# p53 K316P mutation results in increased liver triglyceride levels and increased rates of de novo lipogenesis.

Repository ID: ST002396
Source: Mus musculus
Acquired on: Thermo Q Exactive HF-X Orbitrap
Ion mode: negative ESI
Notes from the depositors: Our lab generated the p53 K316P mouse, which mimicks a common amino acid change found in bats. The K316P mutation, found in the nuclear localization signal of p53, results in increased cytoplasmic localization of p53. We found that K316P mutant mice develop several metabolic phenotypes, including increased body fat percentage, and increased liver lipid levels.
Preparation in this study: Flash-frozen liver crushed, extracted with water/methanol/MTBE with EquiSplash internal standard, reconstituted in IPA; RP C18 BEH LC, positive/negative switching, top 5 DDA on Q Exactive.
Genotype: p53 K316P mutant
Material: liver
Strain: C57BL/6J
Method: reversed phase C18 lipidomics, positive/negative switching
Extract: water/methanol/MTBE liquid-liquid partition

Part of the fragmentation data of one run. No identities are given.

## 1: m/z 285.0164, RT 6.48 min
m/z: 89.9067 178.9910 201.9417 216.9883 224.9965 244.9844 257.0215 264.9904 281.2090
abundance: 7 8 7 12 8 31 100 26 8

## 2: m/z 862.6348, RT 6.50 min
m/z: 64.9102 70.0129 213.0132 303.0565 385.0042 427.8860 435.0254
abundance: 51 59 100 64 65 66 66

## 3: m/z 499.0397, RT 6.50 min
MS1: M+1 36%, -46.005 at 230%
m/z: 126.0986 143.8384 213.0160 453.0349
abundance: 16 15 19 100

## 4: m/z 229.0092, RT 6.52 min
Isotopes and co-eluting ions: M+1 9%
m/z: 229.0091
abundance: 100

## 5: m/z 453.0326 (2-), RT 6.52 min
m/z: 60.9881 68.1239 143.0102 213.0140 215.5866 215.6259 239.0122 302.2382 387.8901 453.0348
abundance: 12 7 28 60 15 11 10 14 9 100

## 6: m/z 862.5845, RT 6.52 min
m/z: 60.9883 94.9196 125.8401 177.8101 213.0139 302.1910
abundance: 100 46 48 50 79 95

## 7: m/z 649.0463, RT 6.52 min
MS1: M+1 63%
m/z: 60.9851 201.1093 435.0206 518.3556 649.0468
abundance: 45 15 23 15 100

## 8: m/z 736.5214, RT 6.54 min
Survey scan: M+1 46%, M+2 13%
m/z: 213.8381 217.1729 498.0646 736.5217
abundance: 6 23 6 100

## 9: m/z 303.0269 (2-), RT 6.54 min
m/z: 60.7436 63.1336 64.6481 79.7477 216.5168 216.9890 222.9801 257.0212 262.9936 282.9822
abundance: 12 13 11 12 52 28 12 100 24 30

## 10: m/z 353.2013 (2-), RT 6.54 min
m/z: 60.7397 96.9590 102.9476 122.9748 180.1934 216.5000 302.1977 312.9884 332.9814 353.2004
abundance: 7 39 7 5 5 17 5 6 7 100

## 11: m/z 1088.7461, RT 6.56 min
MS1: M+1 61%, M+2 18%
m/z: 138.0539 143.1172 155.0810 186.1235 197.1290 302.2369 459.8796 506.9563 865.0366 1088.7550
abundance: 38 37 39 41 100 95 36 34 39 54

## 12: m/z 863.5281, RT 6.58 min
m/z: 60.9896 63.0931 67.9866 77.0352 213.0138 474.1848 493.8388 711.9271
abundance: 71 40 34 40 100 47 50 39

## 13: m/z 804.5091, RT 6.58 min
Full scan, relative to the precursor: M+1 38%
m/z: 60.9884 110.1222 112.9439 227.0605 228.1132 302.1914 569.2018 736.5165
abundance: 100 49 44 50 51 93 50 51

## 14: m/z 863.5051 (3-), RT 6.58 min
m/z: 302.2355 435.0257
abundance: 50 100

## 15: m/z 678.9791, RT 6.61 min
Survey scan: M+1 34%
m/z: 55.9430 58.9711 166.9918 214.8800 218.9456 305.2265 521.0270 530.3522 614.9984
abundance: 16 15 100 13 46 18 17 16 16

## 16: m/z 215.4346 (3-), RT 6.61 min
m/z: 122.8935 125.8719 128.9950 166.9921 177.2109 186.8974 194.9867 195.0049 218.9583 449.4891
abundance: 34 94 21 48 19 40 100 33 46 20

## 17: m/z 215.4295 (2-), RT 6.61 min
m/z: 60.9889 112.9855 122.8932 125.8721 128.9950 157.8625 166.9919 186.8974 194.9877 195.0051
abundance: 40 28 68 96 31 35 75 74 100 22

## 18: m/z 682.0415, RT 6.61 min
m/z: 60.9839 70.8897 75.9971 143.0093 225.1510 302.2389 453.0304
abundance: 71 37 29 40 35 62 100

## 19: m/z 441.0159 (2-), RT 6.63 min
m/z: 60.9419 96.9586 139.5019 141.6275 214.9620 302.1894 316.2435 350.9739 441.0160 455.5545
abundance: 11 8 5 5 41 6 5 5 100 5

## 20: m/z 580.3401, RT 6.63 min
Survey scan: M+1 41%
m/z: 60.9424 214.9304 214.9554 220.1470 221.1545 346.1765 353.9790 367.0339 391.1766 580.3409
abundance: 28 24 100 29 31 29 18 23 35 45

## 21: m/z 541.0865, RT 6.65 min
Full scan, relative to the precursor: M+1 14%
m/z: 60.9874 60.9904 72.9710 155.0040 195.0229 209.2631 213.0137 242.8860 497.0965 507.8537
abundance: 9 13 8 8 9 8 94 10 100 9

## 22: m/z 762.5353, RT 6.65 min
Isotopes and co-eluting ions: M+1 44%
m/z: 60.0503 60.9848 152.8143 228.0450
abundance: 49 100 45 49

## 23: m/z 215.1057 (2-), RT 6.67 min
m/z: 122.8929 125.8724 128.9954 153.1271 166.9919 186.8971 194.9879 195.0051 217.4435 217.4643
abundance: 33 55 26 19 83 26 100 31 18 62

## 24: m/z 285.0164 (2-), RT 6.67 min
m/z: 60.9872 216.9884 217.4672 244.9834 257.0213 264.9902 276.2816 302.1756 302.2440
abundance: 10 16 9 12 100 27 7 9 11

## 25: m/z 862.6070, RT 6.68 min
m/z: 60.9889 97.9746 213.0131 271.3096 635.1022 702.8815
abundance: 100 43 83 42 50 48

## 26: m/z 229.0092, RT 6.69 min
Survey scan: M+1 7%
m/z: 229.0090
abundance: 100

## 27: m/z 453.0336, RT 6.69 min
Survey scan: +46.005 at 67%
m/z: 102.9057 120.8737 143.0107 213.0141 213.0343 337.0897 453.0346
abundance: 6 6 23 42 6 7 100

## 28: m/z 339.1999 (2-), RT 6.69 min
m/z: 60.7294 183.0120 200.6228 216.6766 278.9848 290.9837 298.9935 318.9823 339.1996 364.3286
abundance: 3 12 3 12 4 3 3 5 100 3

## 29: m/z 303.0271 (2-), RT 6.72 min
m/z: 58.9659 60.9882 92.6922 124.3131 138.1521 214.9920 216.9890 257.0211 262.9926 282.9777
abundance: 13 20 9 10 9 11 22 100 16 27

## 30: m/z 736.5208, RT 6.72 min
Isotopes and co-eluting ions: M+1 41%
m/z: 60.6957 63.7441 84.8894 85.8943 172.6245 200.2744 217.3407 238.4575 455.1462
abundance: 56 31 25 24 30 32 100 30 30
